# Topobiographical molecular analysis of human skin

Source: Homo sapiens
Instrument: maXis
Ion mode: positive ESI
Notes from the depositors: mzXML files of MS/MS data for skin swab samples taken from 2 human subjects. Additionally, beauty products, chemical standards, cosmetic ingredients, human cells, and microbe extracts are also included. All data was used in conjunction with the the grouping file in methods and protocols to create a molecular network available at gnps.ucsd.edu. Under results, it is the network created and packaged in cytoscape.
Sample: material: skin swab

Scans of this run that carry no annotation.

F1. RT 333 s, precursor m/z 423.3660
m/z	Intensität
91.0520	0.024
97.9978	0.024
98.0569	0.025
122.0766	0.030
128.9608	0.024
135.0364	0.028
159.1403	0.026
173.1577	0.061
241.1345	0.026
247.1766	0.033
279.2293	0.029
320.2942	1.000
320.3359	0.025
321.2959	0.197
322.2952	0.072
323.2966	0.023
330.2049	0.025
363.2133	0.035
373.2353	0.025
382.1588	0.020
403.1130	0.024
416.2473	0.028

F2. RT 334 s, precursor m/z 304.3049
m/z	Intensität
92.0574	0.711
144.1086	0.526
151.0764	0.658
163.1556	0.500
183.0939	0.526
210.1013	0.553
211.1458	0.553
212.2390	1.000
245.1086	0.658
249.1435	0.500
265.1557	0.632
270.1157	0.526
283.0028	0.553
285.1977	0.553
285.2746	0.500
287.2765	0.500

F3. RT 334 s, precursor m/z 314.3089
m/z	Intensität
105.0328	0.074
107.0854	0.034
119.0813	0.040
144.9428	0.040
149.0591	0.192
149.1278	0.047
150.0615	0.036
179.1393	0.042
189.8729	0.036
190.9923	0.036
209.0122	0.036
210.1819	0.040
239.1719	0.038
254.0662	0.038
266.2826	0.140
278.2821	0.067
296.2242	0.036
296.2934	1.000
297.2975	0.179
298.2940	0.042
299.2079	0.040
312.3307	0.069

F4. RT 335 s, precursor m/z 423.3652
m/z	Intensität
135.0410	0.051
144.1070	0.046
147.1147	0.046
163.1455	0.046
169.1936	0.058
173.1289	0.051
174.9807	0.048
199.1333	0.046
233.1258	0.055
236.9235	0.046
239.1535	0.048
252.0484	0.046
262.1116	0.062
266.1408	0.055
267.0757	0.048
284.9628	0.065
292.1630	0.053
294.1510	0.046
320.2932	1.000
321.2971	0.304
375.2083	0.062
421.3658	0.055

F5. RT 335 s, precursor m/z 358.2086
m/z	Intensität
105.0341	0.079
106.0715	0.068
107.0489	0.084
117.0894	0.057
118.0811	0.071
121.1020	0.071
133.0614	0.087
135.0783	0.103
139.9952	0.076
154.0774	0.060
161.0955	0.087
162.1035	0.068
163.0739	0.215
191.1058	1.000
192.1116	0.106
220.9376	0.062
263.1394	0.076
264.2371	0.065
282.2884	0.082
311.1567	0.060
340.2918	0.068
356.3567	0.065

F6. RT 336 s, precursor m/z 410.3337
m/z	Intensität
109.1053	0.113
117.0744	0.127
124.1169	0.100
131.0418	0.095
140.0210	0.095
144.1049	0.100
161.0951	0.109
162.0630	0.100
180.9587	0.095
189.0984	0.095
191.1044	0.222
198.0630	0.100
199.1794	0.100
235.1244	0.109
243.1237	0.095
250.0921	0.100
253.1417	0.095
295.1577	0.095
325.1317	0.140
351.2536	1.000
352.2530	0.412
374.3346	0.109

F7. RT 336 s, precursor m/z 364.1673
m/z	Intensität
165.0837	0.875
168.0757	0.917
183.1396	0.875
244.0950	1.000
265.1136	0.834
284.2584	0.959
298.2604	0.792
307.1779	0.917
322.1798	0.834

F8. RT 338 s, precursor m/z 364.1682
m/z	Intensität
106.0366	0.926
125.1022	1.000
149.1301	0.741
191.1048	0.704
199.0657	0.704
199.1415	0.704
202.0926	0.704
269.1818	0.778
306.1540	0.741
318.6953	0.741
328.2243	0.741
339.1006	0.815
342.1609	0.741
345.2755	0.704

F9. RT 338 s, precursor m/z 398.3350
m/z	Intensität
97.1023	0.030
138.0914	0.030
149.1277	0.037
163.1124	0.032
207.1090	0.027
209.1112	0.032
237.2216	0.123
238.2309	0.057
255.2324	0.111
256.2287	0.027
266.9715	0.032
271.2375	0.030
310.1396	0.027
339.2512	1.000
340.2560	0.236
340.8676	0.028
341.2579	0.049
342.2675	0.028
343.2577	0.027
358.1534	0.027
363.2477	0.033
369.1938	0.028

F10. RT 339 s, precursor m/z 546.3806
m/z	Intensität
109.0653	0.384
139.0744	0.423
146.0626	0.442
157.1226	0.365
185.0953	0.365
205.1566	0.462
237.8882	0.384
245.1925	0.423
299.1811	0.384
303.1633	0.442
311.2961	0.442
330.1866	0.384
331.1873	0.423
347.2140	0.481
413.2347	0.404
441.2993	0.404
503.3177	1.000
504.3143	0.769
506.3361	0.384
508.3468	0.442
526.9919	0.384
544.3394	0.577

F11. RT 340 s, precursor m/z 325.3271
m/z	Intensität
95.0872	0.094
99.0456	0.094
103.0727	0.086
123.1148	0.106
124.0460	0.102
125.1069	0.086
125.1290	0.098
129.0669	0.094
137.1348	0.098
139.1063	0.094
143.1055	0.188
156.1846	0.086
198.1692	0.086
221.1207	0.094
234.2045	0.094
267.2668	0.249
285.2767	1.000
286.2867	0.167
289.2307	0.094
314.1087	0.102
323.1782	0.090
323.2762	0.110

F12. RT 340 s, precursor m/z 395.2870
m/z	Intensität
97.1068	0.137
123.1155	0.144
144.1086	0.158
151.1472	0.144
187.1432	0.173
209.1570	0.166
209.9658	0.144
214.0736	0.180
227.1719	0.180
237.2207	0.144
255.2291	0.273
273.1268	0.166
293.2105	0.144
307.1429	0.180
337.1011	0.144
339.2539	1.000
361.2531	0.194
363.2586	0.144
367.1911	0.158
369.8245	0.151
370.1802	0.194
372.9702	0.144

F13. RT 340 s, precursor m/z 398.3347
m/z	Intensität
129.0895	0.056
144.0987	0.065
149.1277	0.076
167.1464	0.082
197.1155	0.056
210.1214	0.059
215.0608	0.062
237.2193	0.085
238.2249	0.115
255.2307	0.091
256.2428	0.071
264.2337	0.073
286.1452	0.068
316.9375	0.091
327.0476	0.059
339.2528	1.000
339.9580	0.071
340.2538	0.332
341.2092	0.062
341.2621	0.056
395.2770	0.364
396.2806	0.485

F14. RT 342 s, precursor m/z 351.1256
m/z	Intensität
115.1109	0.950
120.0204	0.367
131.0839	0.300
149.1326	0.317
173.1522	1.000
195.1248	0.317
219.1614	0.450
221.1533	0.383
235.1335	0.333
241.0814	0.417
291.1715	0.367
295.2943	0.317
299.2466	0.433
308.1089	0.350
311.1159	0.317
313.2060	0.367
321.1777	0.350
332.2710	0.350
335.1111	0.350
335.2384	0.467
335.2805	0.333
349.1832	0.317

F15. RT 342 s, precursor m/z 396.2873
m/z	Intensität
126.0983	0.321
129.0760	0.235
131.0008	0.259
145.1008	0.259
151.0935	0.284
153.0696	0.272
195.1915	0.235
203.1257	0.235
206.1632	0.284
227.9728	0.235
237.2142	0.235
239.2426	0.247
255.2353	0.333
256.2320	0.457
263.1264	0.321
277.0774	0.259
296.2974	0.482
307.1499	0.296
312.0298	0.259
339.2501	1.000
340.2678	0.272
343.2173	0.333

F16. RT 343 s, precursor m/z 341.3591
m/z	Intensität
91.0558	0.279
105.0341	0.338
105.0807	0.309
106.0448	0.324
114.9864	0.294
133.0867	0.353
163.0759	0.677
171.0165	0.309
194.1208	0.324
198.0350	0.441
237.1132	0.309
257.2465	0.279
281.2296	0.279
296.2940	1.000
297.2932	0.514
297.3410	0.294
306.2099	0.279
314.1723	0.368
321.1280	0.279
325.2274	0.368
333.9366	0.309
339.2428	0.397

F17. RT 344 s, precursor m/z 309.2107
m/z	Intensität
95.0853	0.064
109.0342	0.064
113.0587	0.049
119.0835	0.052
131.9743	0.059
147.0809	0.049
149.0525	0.057
159.0826	0.052
173.1367	0.049
177.0618	0.057
193.1227	1.000
194.1266	0.217
195.1304	0.049
219.1121	0.059
237.1744	0.072
247.2076	0.057
249.1452	0.057
264.1433	0.072
265.8943	0.059
270.0602	0.057
291.1964	0.124
293.2155	0.067

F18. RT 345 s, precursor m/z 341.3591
m/z	Intensität
103.0465	0.089
125.0600	0.135
127.1116	0.098
163.0750	0.336
193.1994	0.103
206.1346	0.117
215.9656	0.098
231.2081	0.107
240.2301	0.313
242.2502	0.131
251.2283	0.103
256.1270	0.093
267.0106	0.089
277.2130	0.098
281.1661	0.103
283.1733	0.093
287.1652	0.107
296.2934	1.000
297.2945	0.187
325.2029	0.093
328.8478	0.107
339.1171	0.093

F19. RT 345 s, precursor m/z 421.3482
m/z	Intensität
135.0872	0.538
139.1120	0.513
177.1665	0.564
199.0013	0.538
219.1003	0.615
219.1679	0.667
234.1498	0.590
241.1375	1.000
252.1683	0.538
257.0664	0.564
281.1995	0.513
318.2811	0.872
331.2172	0.590
337.1668	0.615
350.1730	0.641
361.2266	0.564
363.3420	0.769
374.1806	0.641
376.2140	0.641
376.6807	0.513
399.1271	0.615
409.7020	0.718

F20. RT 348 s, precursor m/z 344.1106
m/z	Intensität
91.0576	0.105
107.0894	0.089
115.0759	0.085
152.0606	0.198
153.0684	0.186
159.0801	0.093
163.0737	0.142
225.0643	0.097
225.2194	0.085
227.0820	0.085
228.0967	0.085
233.0358	0.101
240.2344	0.190
251.0519	0.097
297.2929	0.130
302.2289	0.109
327.0775	1.000
328.0832	0.417
328.3253	0.093
329.0822	0.101
341.3498	0.336
342.3547	0.251

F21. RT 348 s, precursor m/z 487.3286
m/z	Intensität
96.0863	0.283
130.0786	0.272
162.0194	0.533
235.1548	0.293
279.2293	0.283
283.2469	0.315
288.1735	0.326
291.2693	0.707
292.2674	0.565
315.2677	0.359
367.2630	1.000
377.2427	0.457
381.1817	0.424
384.2833	0.511
385.2917	0.250
395.2599	0.348
443.8719	0.261
452.2751	0.663
469.3136	0.283
470.2923	0.967
471.2952	0.522
485.2939	0.620

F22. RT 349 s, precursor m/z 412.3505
m/z	Intensität
119.0835	0.429
135.1242	0.339
140.0116	0.446
141.0887	0.357
143.1079	0.393
181.0791	0.429
188.0064	0.375
189.1585	0.357
190.1168	0.411
194.0044	0.393
221.1533	0.429
240.2122	0.339
251.0582	0.357
256.2193	0.357
293.2037	0.339
303.1906	0.339
353.2673	1.000
354.2779	0.357
388.2828	0.482
395.2520	0.339
410.3261	0.250

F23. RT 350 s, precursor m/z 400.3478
m/z	Intensität
95.0853	0.080
123.1167	0.107
141.0486	0.084
188.9180	0.073
237.2273	0.138
239.2292	0.069
296.2930	1.000
297.2943	0.283
298.2982	0.080
319.9177	0.077
330.2519	0.096
339.2484	0.092
341.0587	0.107
341.2682	0.448
342.2673	0.192
351.7822	0.088
358.1461	0.080
359.2532	0.077
365.2318	0.073
393.0102	0.077
398.3247	0.448
398.3967	0.149

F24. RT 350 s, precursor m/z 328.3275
m/z	Intensität
80.9114	0.024
109.1016	0.027
123.1200	0.027
129.0670	0.027
149.0574	0.027
195.0970	0.024
195.2137	0.027
238.9474	0.033
240.2788	0.033
246.0090	0.026
267.2653	0.037
280.3014	0.158
281.3006	0.044
285.2771	0.107
286.2814	0.036
292.2993	0.038
293.2949	0.028
295.2431	0.026
310.3098	1.000
311.3113	0.261
326.2500	0.029
328.3232	0.033

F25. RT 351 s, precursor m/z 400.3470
m/z	Intensität
97.1004	0.152
106.0428	0.133
127.1475	0.133
129.0813	0.133
135.0756	0.139
157.0131	0.139
194.1180	0.127
225.1538	0.133
260.1389	0.170
285.1440	0.224
296.2940	1.000
297.2965	0.182
317.1853	0.139
335.9341	0.139
339.2470	0.248
341.2693	0.176
355.9522	0.158
356.1510	0.133
363.2435	0.152
380.4446	0.133
382.3821	0.164
398.3231	0.963

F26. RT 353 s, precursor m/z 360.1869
m/z	Intensität
105.0327	0.448
106.0345	0.034
107.0462	0.021
146.9723	0.022
162.9982	0.018
163.0747	1.000
163.1556	0.018
164.0782	0.157
215.0287	0.021
221.9759	0.024
258.9090	0.022
319.1428	0.023
342.2455	0.018
357.2624	0.021
358.2586	0.031
358.3777	0.017

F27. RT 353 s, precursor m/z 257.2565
m/z	Intensität
100.0871	0.731
103.0746	0.692
108.0917	0.923
115.0737	0.731
159.1327	0.731
161.0596	0.731
163.0769	0.731
184.0177	0.731
201.1836	0.769
203.1766	0.846
203.9368	0.731
219.2126	1.000
223.2039	0.884
231.9523	0.731
233.2137	0.808

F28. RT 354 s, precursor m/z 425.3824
m/z	Intensität
90.0737	0.024
95.0877	0.031
121.0987	0.024
140.1480	0.020
163.0768	0.020
195.1052	0.023
199.1106	0.022
209.1195	0.020
219.0795	0.020
223.1385	0.020
228.9282	0.024
243.1545	0.020
257.2448	0.050
263.2359	0.024
269.1394	0.022
322.3092	1.000
322.3723	0.022
323.3129	0.190
324.3175	0.042
365.2538	0.022
423.2783	0.033
423.3290	0.023

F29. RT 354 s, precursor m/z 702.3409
m/z	Intensität
91.0519	0.013
105.0330	0.092
106.0379	0.022
108.0400	0.014
163.0751	0.304
164.0773	0.043
221.1325	0.013
239.1409	0.013
282.3173	0.013
313.1650	0.014
343.1524	0.120
344.1576	0.027
358.1835	0.014
359.1512	0.013
360.3474	0.041
361.3423	0.014
365.1354	1.000
366.1440	0.013
435.1978	0.014
443.1096	0.016
529.8162	0.013
659.4095	0.018

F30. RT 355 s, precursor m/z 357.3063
m/z	Intensität
105.0329	0.160
121.0980	0.017
135.1178	0.018
149.1329	0.011
163.0753	1.000
164.0799	0.019
247.2406	0.028
265.2514	0.072
266.2531	0.017
296.2937	0.014
312.3247	0.012
324.3226	0.031
332.1911	0.014
339.2901	0.039
340.2919	0.011
342.3386	0.025
355.2458	0.013

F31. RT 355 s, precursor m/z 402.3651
m/z	Intensität
115.0758	0.044
121.0353	0.044
139.0065	0.046
163.0920	0.041
184.0716	0.052
209.1138	0.041
276.9978	0.046
283.2624	0.333
284.2682	0.100
287.9101	0.044
296.2955	0.076
297.2926	0.041
307.8644	0.041
309.2509	0.044
341.2625	0.096
342.2694	0.035
371.0565	0.044
399.2974	0.048
400.3403	1.000

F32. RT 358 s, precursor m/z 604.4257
m/z	Intensität
124.0792	0.204
138.0658	0.194
171.1126	0.214
177.0882	0.194
227.1659	0.245
291.1862	0.245
299.9245	0.225
300.1931	0.306
317.1676	0.204
325.1520	0.255
325.2022	0.225
445.0958	0.214
447.2873	0.347
473.2874	0.204
551.3378	0.204
561.3572	1.000
562.3580	0.408
563.3502	0.296
570.3874	0.225
601.3283	0.235
601.3832	0.255
602.1222	0.255

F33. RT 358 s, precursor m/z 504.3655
m/z	Intensität
97.0632	0.134
161.1303	0.108
162.0249	0.108
178.1693	0.103
197.0736	0.098
203.1625	0.124
217.1623	0.165
227.1659	0.098
265.1006	0.108
287.1551	0.124
303.0590	0.119
306.9234	0.098
307.2579	0.103
315.2161	0.103
357.2098	0.134
369.2321	0.103
389.2512	0.139
424.6696	0.119
467.3503	0.098
473.3350	0.129
485.3101	0.093
504.3591	1.000

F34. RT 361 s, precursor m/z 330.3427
m/z	Intensität
105.0311	0.101
109.0633	0.039
109.1060	0.056
121.1031	0.043
123.1177	0.093
149.0600	0.194
150.1345	0.041
188.0008	0.039
196.0033	0.039
213.1524	0.039
253.2151	0.056
271.2113	0.041
282.3143	0.041
294.3182	0.133
295.1803	0.082
296.0292	0.049
310.3036	0.097
312.3262	1.000
313.3284	0.161
315.2176	0.252
326.0631	0.043
328.3207	0.080

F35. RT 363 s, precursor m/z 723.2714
m/z	Intensität
133.0910	0.027
163.0747	0.034
177.1145	0.028
257.9818	0.034
261.2011	0.028
265.1682	0.030
365.1324	0.031
366.1415	0.048
381.1098	1.000
381.1757	0.048
382.1115	0.462
383.1130	0.134
384.1146	0.054
407.1663	0.031
415.0672	0.031
453.2654	0.031
476.9228	0.030
480.7904	0.028
489.9271	0.032
571.7219	0.028
697.9821	0.035
721.4688	0.177

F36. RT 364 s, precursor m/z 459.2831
m/z	Intensität
105.0337	0.065
107.0481	0.116
117.0714	0.061
135.0793	0.091
161.0959	0.065
163.0732	0.455
164.0776	0.075
173.0960	0.218
191.1056	1.000
192.1086	0.094
253.1418	0.069
297.9881	0.075
305.1555	0.096
309.0897	0.065
309.2021	0.126
310.0471	0.098
310.2049	0.073
323.1632	0.116
328.0575	0.067
334.0110	0.065
338.0486	0.073
414.0752	0.112

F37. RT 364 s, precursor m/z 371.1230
m/z	Intensität
105.0333	1.000
120.1074	0.106
149.1033	0.102
163.0757	0.435
164.9865	0.089
202.9753	0.102
204.0161	0.085
209.1396	0.089
262.1853	0.094
267.1468	0.089
283.2593	0.179
293.0311	0.142
295.0399	0.130
310.3076	0.358
311.0999	0.094
311.3205	0.098
315.0535	0.089
323.8874	0.094
325.2234	0.089
340.1154	0.187
369.2343	0.106
369.3602	0.134

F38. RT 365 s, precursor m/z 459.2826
m/z	Intensität
105.0331	0.261
107.0510	0.213
111.0802	0.125
135.0802	0.338
136.0822	0.085
147.0807	0.132
156.9955	0.096
161.0948	0.096
163.0768	0.221
173.0938	0.129
175.1131	0.103
191.1062	1.000
192.1085	0.287
193.0970	0.088
235.1387	0.169
253.1319	0.092
309.0912	0.107
309.2056	0.125
323.1608	0.250
324.1630	0.143
435.0898	0.140
457.2531	0.107

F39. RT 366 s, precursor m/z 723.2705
m/z	Intensität
105.0337	0.045
105.0683	0.038
125.0021	0.045
153.0891	0.043
191.1102	0.041
227.1358	0.036
229.0304	0.045
365.1357	0.067
367.2593	0.040
374.2456	0.040
381.1081	1.000
382.1117	0.260
383.1092	0.227
384.1994	0.045
389.9415	0.038
395.1963	0.036
415.2293	0.038
535.1239	0.040
555.7108	0.045
661.4312	0.040
721.4227	0.055
721.4742	0.103

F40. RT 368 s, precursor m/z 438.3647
m/z	Intensität
100.0712	0.255
135.1148	0.214
177.1649	0.214
184.1228	0.214
187.1512	0.245
199.1470	0.204
227.1029	0.224
262.1017	0.235
277.2559	0.327
278.2565	0.255
279.1992	0.276
293.0401	0.224
295.2223	0.276
310.1624	0.276
315.3077	0.204
341.0400	0.235
354.1799	0.224
379.2839	1.000
380.2881	0.245
381.2870	0.255
405.2030	0.214
435.7874	0.214

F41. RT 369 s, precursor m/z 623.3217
m/z	Intensität
146.0746	0.078
209.1569	0.078
209.9253	0.074
213.1639	0.078
243.1327	0.102
265.1036	0.086
274.0540	0.082
277.1334	0.082
281.1360	0.156
281.1660	0.105
353.1813	0.094
354.1986	0.078
355.1534	0.090
365.1341	1.000
366.1362	0.215
367.1528	0.141
490.6625	0.094
507.6834	0.102
517.3468	0.082
526.3758	0.102
616.4020	0.082
619.4860	0.082

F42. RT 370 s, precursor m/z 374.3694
m/z	Intensität
107.0462	0.260
107.0668	0.229
125.1378	0.240
126.1339	0.240
193.1579	0.250
194.1594	0.219
237.0733	0.250
247.2447	0.219
264.2433	0.240
265.2503	0.240
275.2648	0.219
276.2670	0.250
281.2528	0.271
297.2429	0.490
299.2612	0.292
337.1412	0.260
338.3398	0.969
339.3428	0.302
340.6695	0.229
355.2836	0.438
356.2836	0.229
356.3529	1.000

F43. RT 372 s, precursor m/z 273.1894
m/z	Intensität
101.0602	0.130
111.1178	0.155
129.0689	0.149
152.0636	0.149
156.0977	0.155
169.0990	0.217
182.1053	0.193
183.1145	0.205
197.1343	0.671
208.9904	0.137
210.1055	0.186
210.1503	0.155
211.9497	0.161
225.1269	0.757
226.1339	0.143
236.0643	0.180
240.1547	0.161
255.1718	1.000
255.2274	0.137
256.1820	0.267
257.2478	0.137
271.1898	0.230

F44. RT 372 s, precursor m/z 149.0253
m/z	Intensität
121.0289	0.097
130.0469	0.081
149.0230	1.000

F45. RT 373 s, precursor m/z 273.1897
m/z	Intensität
117.0636	0.183
122.1030	0.100
128.0637	0.096
131.0815	0.096
141.0676	0.152
142.0764	0.161
157.0999	0.135
168.0905	0.187
169.1057	0.161
195.1415	0.100
196.0953	0.122
197.1313	0.683
198.1341	0.248
210.1040	0.139
213.0423	0.091
215.1018	0.091
225.1248	0.387
226.1316	0.139
229.1593	0.122
255.1729	1.000
256.1757	0.244
271.1898	0.139

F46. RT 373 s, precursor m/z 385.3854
m/z	Intensität
108.0897	0.020
129.0625	0.019
130.0469	0.020
146.9676	0.021
147.0747	0.018
158.0712	0.020
228.0959	0.023
271.1734	0.024
272.1629	0.015
310.3149	0.019
324.3251	1.000
324.3905	0.016
325.3291	0.264
326.3307	0.029
329.2070	0.035
383.2763	0.019

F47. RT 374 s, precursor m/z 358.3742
m/z	Intensität
91.0558	0.102
97.1024	0.079
105.0342	0.432
106.0387	0.071
109.1049	0.083
163.0753	1.000
164.0778	0.079
181.1005	0.090
198.0629	0.086
293.1799	0.132
301.1406	0.320
302.1446	0.083
311.1874	0.075
325.3294	0.068
339.1448	0.049
342.3377	0.075
356.2879	0.083
356.3683	0.165

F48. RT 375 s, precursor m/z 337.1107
m/z	Intensität
100.9902	0.885
105.0685	1.000
136.0757	0.808
204.9005	0.769
292.3601	0.846
293.1201	0.731
314.1864	0.769
317.1996	0.769
318.2663	0.769
319.2957	0.846
320.2876	0.731
335.1237	0.500
335.1857	0.500

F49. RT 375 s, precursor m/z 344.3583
m/z	Intensität
95.0848	0.070
105.0317	0.201
106.0378	0.107
109.1027	0.097
137.1259	0.064
153.1286	0.064
156.0901	0.067
160.1098	0.064
163.0746	0.448
164.0806	0.114
191.1048	0.067
241.2348	0.074
283.3268	0.064
296.3487	0.070
301.1377	0.207
302.1457	0.107
307.2404	0.074
308.3257	0.104
309.3290	0.090
326.3406	1.000
327.3435	0.258
342.2749	0.070

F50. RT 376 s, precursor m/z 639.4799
m/z	Intensität
99.0787	0.041
115.0749	0.084
116.0804	0.030
117.0904	0.076
133.0826	0.041
157.1221	1.000
158.1251	0.075
159.1335	0.028
175.1326	0.115
215.1624	0.391
216.1642	0.056
233.1737	0.071
273.2054	0.060
274.2135	0.029
291.2124	0.048
309.2302	0.041
331.2440	0.046
349.2555	0.032
365.1346	0.161
367.2682	0.047
425.3229	0.035
639.4712	0.045

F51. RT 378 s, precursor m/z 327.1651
m/z	Intensität
98.1002	0.055
103.0747	0.052
105.0696	0.107
118.0768	0.138
131.0858	0.044
135.0441	0.329
136.0502	0.050
146.0695	0.048
146.0844	0.052
150.0688	0.052
161.0958	1.000
162.0982	0.184
166.1668	0.048
167.0128	0.044
215.1979	0.050
229.2202	0.046
285.2769	0.180
286.2880	0.092
287.2764	0.044
306.1576	0.057
325.1915	0.050
325.3288	0.055

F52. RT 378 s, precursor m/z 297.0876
m/z	Intensität
111.9201	0.214
169.1230	0.200
178.9585	0.166
179.1500	0.172
205.0219	0.172
209.0132	0.241
223.0259	0.166
225.0445	0.276
229.0066	0.172
238.9629	0.152
239.2374	0.303
257.2456	0.338
258.2539	0.152
261.2143	0.186
267.0005	0.352
275.2576	0.324
279.2279	0.414
281.0510	1.000
282.0520	0.455
283.0287	0.172
290.0192	0.172
295.2262	0.255

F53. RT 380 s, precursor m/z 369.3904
m/z	Intensität
117.0959	0.036
127.0758	0.038
227.1280	0.065
324.3265	1.000
325.3289	0.238
326.3300	0.078
327.1964	0.036
328.2058	0.053
345.2092	0.111
367.1339	0.062
367.1399	0.040

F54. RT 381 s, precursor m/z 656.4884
m/z	Intensität
133.0868	0.060
135.0849	0.053
155.1032	0.074
157.1207	0.324
175.1301	0.093
215.1668	0.125
227.1241	0.081
233.1740	0.088
251.1812	0.083
273.2038	0.155
291.2174	0.167
324.6899	0.062
331.2488	0.074
349.1716	0.081
458.2278	0.056
459.3223	0.058
491.1741	0.062
619.4102	0.062
637.4146	0.058
639.4716	0.157
640.4712	0.107
656.4913	1.000

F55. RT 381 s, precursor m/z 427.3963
m/z	Intensität
324.3251	1.000
325.3284	0.306
326.3323	0.022

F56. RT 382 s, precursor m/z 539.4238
m/z	Intensität
91.0520	0.081
115.1113	0.567
116.1164	0.180
117.0901	0.320
159.1409	0.085
166.0892	0.081
173.1538	1.000
174.1571	0.264
175.1315	0.134
175.1649	0.081
176.1319	0.088
225.1479	0.120
231.1947	0.342
232.1994	0.081
233.1777	0.130
291.2157	0.092
309.2407	0.141
498.4857	0.222
501.9840	0.085
505.3081	0.130
507.4931	0.092
537.4866	0.106

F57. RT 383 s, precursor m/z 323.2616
m/z	Intensität
109.1038	0.242
111.1180	0.242
115.1079	0.232
143.1083	0.379
145.1223	0.263
149.1309	0.442
153.1287	0.316
154.0921	0.232
163.1480	0.232
179.0648	0.221
181.1486	0.221
182.1964	0.253
209.1908	0.305
223.2010	0.242
228.2100	0.263
241.2132	0.221
261.2336	0.242
265.2540	1.000
267.2725	0.221
283.2631	0.358
284.2630	0.274
285.2748	0.800

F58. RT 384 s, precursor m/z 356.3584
m/z	Intensität
119.0469	0.049
121.0966	0.029
161.0960	0.043
163.0748	0.163
165.0710	0.040
177.0926	0.056
178.1348	0.034
193.1938	0.030
197.1294	0.031
266.2574	0.029
277.2825	0.029
300.1414	0.034
303.2285	0.030
307.6727	0.031
308.3304	0.105
331.2987	0.029
334.1326	0.032
338.1861	0.029
338.3403	1.000
339.3418	0.325
341.2621	0.030
341.3536	0.057

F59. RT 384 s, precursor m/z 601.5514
m/z	Intensität
100.1209	0.033
107.1100	0.038
121.0966	0.046
135.0410	0.033
139.1140	0.036
153.1262	0.033
156.1051	0.042
161.0955	0.092
162.0969	0.058
171.1466	0.036
177.1570	0.062
185.1494	0.052
199.1668	0.053
265.2513	0.232
266.2538	0.045
267.2724	0.035
282.2606	0.036
283.2621	1.000
284.2646	0.209
297.1435	0.038
299.8280	0.036
307.1919	0.036

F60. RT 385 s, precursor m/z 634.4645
m/z	Intensität
102.0659	0.205
117.0937	0.205
120.0552	0.197
121.0616	0.325
122.0655	0.231
131.0679	0.188
133.0889	0.487
141.1147	0.222
173.0660	0.197
177.1093	0.479
251.0582	0.214
306.2967	0.256
318.7026	0.214
323.2572	0.573
337.0983	0.248
339.1547	0.573
369.1893	0.393
445.0370	0.231
491.2871	0.393
515.0931	0.265
617.4178	1.000
618.4329	0.692

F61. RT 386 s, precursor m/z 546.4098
m/z	Intensität
121.0644	0.177
133.0847	0.289
152.0775	0.078
165.0878	0.129
167.1053	0.075
177.1151	0.126
191.0637	0.092
209.1182	0.082
221.1370	0.116
291.2305	0.139
297.1696	0.105
317.2478	0.088
335.2593	0.116
336.2659	0.092
385.2192	0.122
403.2305	0.303
404.2398	0.170
445.2134	0.078
469.3318	0.095
529.3721	1.000
530.3757	0.490
531.3787	0.105

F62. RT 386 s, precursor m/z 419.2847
m/z	Intensität
105.0317	0.488
109.1007	0.537
122.0195	1.000
151.1473	0.488
163.0287	0.488
163.0727	0.780
181.9255	0.537
183.9692	0.585
201.9769	0.561
202.1663	0.561
209.1197	0.537
215.1076	0.488
229.1631	0.512
265.8166	0.610
341.1579	0.610
353.1783	0.659
381.1896	0.512
384.8510	0.683
389.1660	0.561
391.2229	0.512
416.3555	0.537
417.1890	0.537

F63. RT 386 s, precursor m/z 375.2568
m/z	Intensität
151.0349	1.000
163.0748	0.560
230.9513	1.000
231.1357	0.920
250.1078	0.880
253.9078	0.760
267.1180	0.760
292.0713	0.800
354.1765	0.960
369.1664	0.640
